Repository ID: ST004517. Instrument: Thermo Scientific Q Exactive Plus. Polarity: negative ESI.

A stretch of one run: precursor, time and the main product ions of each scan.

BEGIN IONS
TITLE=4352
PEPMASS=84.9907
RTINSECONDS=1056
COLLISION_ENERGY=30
53.4147 51
69.8816 100
END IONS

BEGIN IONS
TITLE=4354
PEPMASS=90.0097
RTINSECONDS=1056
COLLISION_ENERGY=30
50.7183 82
51.2360 80
70.6151 100
77.1776 83
END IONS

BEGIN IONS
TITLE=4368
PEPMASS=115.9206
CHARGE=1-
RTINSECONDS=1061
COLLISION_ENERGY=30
87.8020 78
94.2147 79
97.4371 100
106.2489 76
113.0578 76
END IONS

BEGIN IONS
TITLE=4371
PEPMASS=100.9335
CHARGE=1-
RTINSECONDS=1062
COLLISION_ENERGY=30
68.2195 100
85.4453 97
END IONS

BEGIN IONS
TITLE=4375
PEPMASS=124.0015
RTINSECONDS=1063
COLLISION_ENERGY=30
50.0588 88
67.0364 84
69.0164 87
76.0293 84
84.1096 84
90.9206 85
102.9525 92
113.9416 89
115.1259 100
120.8827 92
END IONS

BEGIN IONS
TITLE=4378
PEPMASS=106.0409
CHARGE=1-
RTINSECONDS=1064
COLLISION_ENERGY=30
51.9876 88
84.1175 100
END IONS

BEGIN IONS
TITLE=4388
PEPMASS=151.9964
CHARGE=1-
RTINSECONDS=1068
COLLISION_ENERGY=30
53.4662 63
70.2626 73
79.5643 59
84.9904 96
85.2644 60
97.4391 100
103.1990 67
110.8329 65
115.2768 55
136.8763 67
END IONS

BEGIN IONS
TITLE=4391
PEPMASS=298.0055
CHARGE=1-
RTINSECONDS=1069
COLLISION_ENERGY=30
56.9959 78
80.0118 14
100.9855 12
124.0012 61
145.9834 100
150.1118 8
189.9734 26
191.0084 10
207.9846 11
277.9715 9
END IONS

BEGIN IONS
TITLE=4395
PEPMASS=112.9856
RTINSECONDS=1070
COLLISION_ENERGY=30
92.6442 100
END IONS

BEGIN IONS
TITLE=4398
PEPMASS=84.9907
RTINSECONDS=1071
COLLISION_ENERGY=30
58.0774 72
70.4497 100
73.2803 68
END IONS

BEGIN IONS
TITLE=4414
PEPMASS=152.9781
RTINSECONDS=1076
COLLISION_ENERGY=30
60.1078 49
61.4243 57
61.7215 60
70.6180 100
82.3564 57
99.9846 68
150.9367 60
END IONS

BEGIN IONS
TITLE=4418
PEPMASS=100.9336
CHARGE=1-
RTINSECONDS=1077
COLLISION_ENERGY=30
65.8229 85
69.5855 78
71.5610 70
74.4159 73
88.8823 100
END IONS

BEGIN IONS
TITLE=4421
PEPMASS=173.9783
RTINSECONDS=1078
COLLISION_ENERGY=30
56.9958 100
80.0112 12
81.9908 13
83.0013 63
94.9862 12
99.9255 22
115.9205 28
116.9283 37
145.9827 27
173.9784 22
END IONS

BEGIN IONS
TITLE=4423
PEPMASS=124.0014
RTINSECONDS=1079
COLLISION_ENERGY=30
54.2313 56
61.2377 67
70.9529 60
88.8315 71
97.4373 100
106.7662 67
107.0021 68
121.0532 76
END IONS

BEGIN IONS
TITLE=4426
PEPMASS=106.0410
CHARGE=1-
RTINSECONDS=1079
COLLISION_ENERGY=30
50.5985 84
81.2213 92
90.7595 100
END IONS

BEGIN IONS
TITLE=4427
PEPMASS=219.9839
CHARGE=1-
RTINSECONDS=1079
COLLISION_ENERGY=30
56.9958 9
58.9916 9
84.9906 100
112.9857 19
END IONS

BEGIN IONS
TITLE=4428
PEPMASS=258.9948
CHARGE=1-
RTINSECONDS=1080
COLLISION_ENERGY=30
56.9958 100
61.9881 12
80.0116 24
84.9906 36
124.0015 74
144.0835 10
167.9913 30
173.9784 63
191.9898 17
END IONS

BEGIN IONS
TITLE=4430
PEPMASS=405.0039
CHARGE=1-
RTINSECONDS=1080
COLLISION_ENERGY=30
56.9958 85
80.0117 31
100.9855 17
124.0012 72
145.9836 50
191.0079 31
234.9710 14
252.9821 100
296.9724 34
319.9861 17
END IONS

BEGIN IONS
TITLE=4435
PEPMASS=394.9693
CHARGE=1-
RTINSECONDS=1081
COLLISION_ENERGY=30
56.9957 46
57.0424 20
84.9905 34
124.0019 27
173.9784 100
191.0079 70
241.9658 63
309.9524 25
379.7571 23
END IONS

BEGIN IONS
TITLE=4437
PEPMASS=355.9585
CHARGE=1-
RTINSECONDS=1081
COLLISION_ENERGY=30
52.0668 8
84.9906 100
108.1334 8
112.9855 24
151.9966 24
152.9785 30
188.8153 8
219.9853 12
220.9660 15
309.2723 10
END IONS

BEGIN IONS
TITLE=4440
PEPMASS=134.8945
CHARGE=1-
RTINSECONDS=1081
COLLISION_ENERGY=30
70.0008 6
73.9389 5
79.9051 5
134.8945 100
END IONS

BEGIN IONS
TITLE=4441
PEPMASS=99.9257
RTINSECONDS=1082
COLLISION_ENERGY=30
69.0442 1
99.9257 100
END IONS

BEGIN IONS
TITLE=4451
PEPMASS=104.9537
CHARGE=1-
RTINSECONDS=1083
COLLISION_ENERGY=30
59.9920 94
65.5913 89
67.3653 86
69.5593 100
69.5627 88
86.0319 95
END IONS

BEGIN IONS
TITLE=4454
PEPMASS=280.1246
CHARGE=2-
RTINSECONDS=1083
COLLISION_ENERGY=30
68.4791 5
76.9589 8
96.9599 60
143.9643 3
280.1241 100
463.2874 9
END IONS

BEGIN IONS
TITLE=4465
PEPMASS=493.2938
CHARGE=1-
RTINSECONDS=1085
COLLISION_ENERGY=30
78.9589 53
96.9599 41
152.9957 100
171.0066 9
265.2533 13
401.2473 10
419.2581 4
END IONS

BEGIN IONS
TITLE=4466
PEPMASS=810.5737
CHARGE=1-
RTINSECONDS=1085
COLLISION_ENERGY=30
78.9589 74
90.0648 5
96.9693 13
241.0118 60
259.0224 25
577.1165 3
772.7607 4
810.5731 100
END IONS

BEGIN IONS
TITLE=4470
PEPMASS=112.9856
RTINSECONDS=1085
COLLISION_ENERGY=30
54.7949 97
61.2189 85
61.9093 74
62.9422 72
92.1472 85
93.7977 79
97.4390 100
98.0074 84
END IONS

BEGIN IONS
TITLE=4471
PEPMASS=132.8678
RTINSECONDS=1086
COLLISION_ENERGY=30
55.9398 25
73.9284 26
89.9099 31
132.8675 100
END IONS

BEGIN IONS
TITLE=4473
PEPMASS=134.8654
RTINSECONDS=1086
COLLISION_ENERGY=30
56.0390 13
60.8079 12
90.3724 16
93.4797 15
134.8655 100
END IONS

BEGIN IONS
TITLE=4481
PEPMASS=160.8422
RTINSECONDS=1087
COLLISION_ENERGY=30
125.8729 1
157.8626 1
160.8420 100
END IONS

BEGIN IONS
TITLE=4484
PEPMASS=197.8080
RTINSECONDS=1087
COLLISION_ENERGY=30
160.8420 38
162.8390 100
197.8078 98
END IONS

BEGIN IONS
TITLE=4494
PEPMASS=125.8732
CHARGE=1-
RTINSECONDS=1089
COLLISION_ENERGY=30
55.3361 33
58.4411 35
60.7676 36
69.1845 100
81.0417 36
97.4366 43
97.4416 38
116.4621 34
120.7093 42
122.2508 36
END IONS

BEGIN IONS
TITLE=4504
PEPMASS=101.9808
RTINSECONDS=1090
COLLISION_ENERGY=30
76.4382 93
98.6784 100
END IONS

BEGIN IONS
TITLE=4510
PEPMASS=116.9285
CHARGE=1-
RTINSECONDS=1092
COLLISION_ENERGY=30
60.8591 80
80.0598 93
97.8156 100
END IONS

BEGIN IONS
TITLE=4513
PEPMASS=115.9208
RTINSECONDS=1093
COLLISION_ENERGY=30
61.9503 81
67.3783 93
67.6360 89
67.8366 100
80.7218 91
92.0102 90
105.1247 86
END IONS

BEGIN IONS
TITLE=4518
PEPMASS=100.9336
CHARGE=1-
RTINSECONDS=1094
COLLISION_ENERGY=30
58.6280 93
58.8889 81
70.6165 91
71.4216 85
76.6489 87
80.2656 92
87.1608 100
88.7598 91
END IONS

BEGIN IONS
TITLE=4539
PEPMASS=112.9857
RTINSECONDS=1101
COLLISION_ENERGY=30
50.2472 96
55.0764 86
62.5941 72
64.8113 95
84.7913 85
89.0637 79
102.2039 80
106.0660 100
END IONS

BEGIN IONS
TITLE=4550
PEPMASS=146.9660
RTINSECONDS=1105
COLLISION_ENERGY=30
61.9883 100
87.9251 8
90.9334 5
102.9486 22
123.9463 4
END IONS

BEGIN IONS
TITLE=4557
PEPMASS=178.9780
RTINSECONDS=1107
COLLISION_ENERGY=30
90.9981 38
104.9281 7
134.9879 100
178.9780 20
END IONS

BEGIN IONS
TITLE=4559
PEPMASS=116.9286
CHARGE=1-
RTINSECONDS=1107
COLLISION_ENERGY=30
69.0057 60
85.6584 57
97.4398 100
END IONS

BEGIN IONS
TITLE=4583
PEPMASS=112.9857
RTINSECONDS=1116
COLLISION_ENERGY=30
58.0573 85
64.9103 100
65.9051 91
70.7507 87
91.4896 88
101.7028 87
107.4299 94
END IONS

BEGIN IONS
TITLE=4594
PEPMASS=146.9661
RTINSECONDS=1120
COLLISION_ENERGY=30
61.9884 100
102.9488 12
END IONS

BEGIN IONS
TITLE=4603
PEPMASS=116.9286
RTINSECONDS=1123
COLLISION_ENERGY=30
65.3488 98
70.1252 100
99.3548 85
END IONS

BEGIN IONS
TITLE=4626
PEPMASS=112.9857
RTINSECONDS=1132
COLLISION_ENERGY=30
62.3212 99
71.0793 100
END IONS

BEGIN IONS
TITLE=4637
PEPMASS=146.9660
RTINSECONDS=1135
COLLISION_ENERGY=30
61.9884 100
102.9488 13
END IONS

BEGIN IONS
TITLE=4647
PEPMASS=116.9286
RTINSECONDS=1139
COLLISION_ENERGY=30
51.4352 94
110.1911 100
112.5563 96
END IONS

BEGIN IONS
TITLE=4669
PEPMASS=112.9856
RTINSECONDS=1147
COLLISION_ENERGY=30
57.4309 53
58.7780 58
68.8299 52
69.4055 77
83.2413 57
97.4375 100
END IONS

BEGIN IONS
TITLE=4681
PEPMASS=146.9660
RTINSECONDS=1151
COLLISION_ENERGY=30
61.9884 100
87.9252 7
102.9489 18
END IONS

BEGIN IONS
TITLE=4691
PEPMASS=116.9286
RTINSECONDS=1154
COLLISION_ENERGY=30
50.2159 91
57.7031 100
60.5508 94
71.3375 90
END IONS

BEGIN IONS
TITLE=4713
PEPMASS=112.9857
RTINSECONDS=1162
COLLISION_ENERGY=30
52.7576 99
67.9665 86
69.2991 83
70.5632 98
92.0653 94
92.8225 100
END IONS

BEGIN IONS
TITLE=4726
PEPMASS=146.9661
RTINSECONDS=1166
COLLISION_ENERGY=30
61.9884 100
87.9253 6
90.9336 6
102.9488 20
END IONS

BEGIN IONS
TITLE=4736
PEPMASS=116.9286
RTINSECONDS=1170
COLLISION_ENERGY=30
54.6228 90
54.8539 93
56.7509 89
64.1525 92
78.3280 95
90.6940 100
107.9842 93
END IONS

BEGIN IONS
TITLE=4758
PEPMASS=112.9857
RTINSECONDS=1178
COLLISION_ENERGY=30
78.4702 89
80.8086 100
83.9752 97
107.7557 91
END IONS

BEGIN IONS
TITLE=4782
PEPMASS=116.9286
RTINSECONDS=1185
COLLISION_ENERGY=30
57.7483 100
74.3813 83
END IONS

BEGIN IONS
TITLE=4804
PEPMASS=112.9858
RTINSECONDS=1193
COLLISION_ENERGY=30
60.8559 100
83.4216 99
END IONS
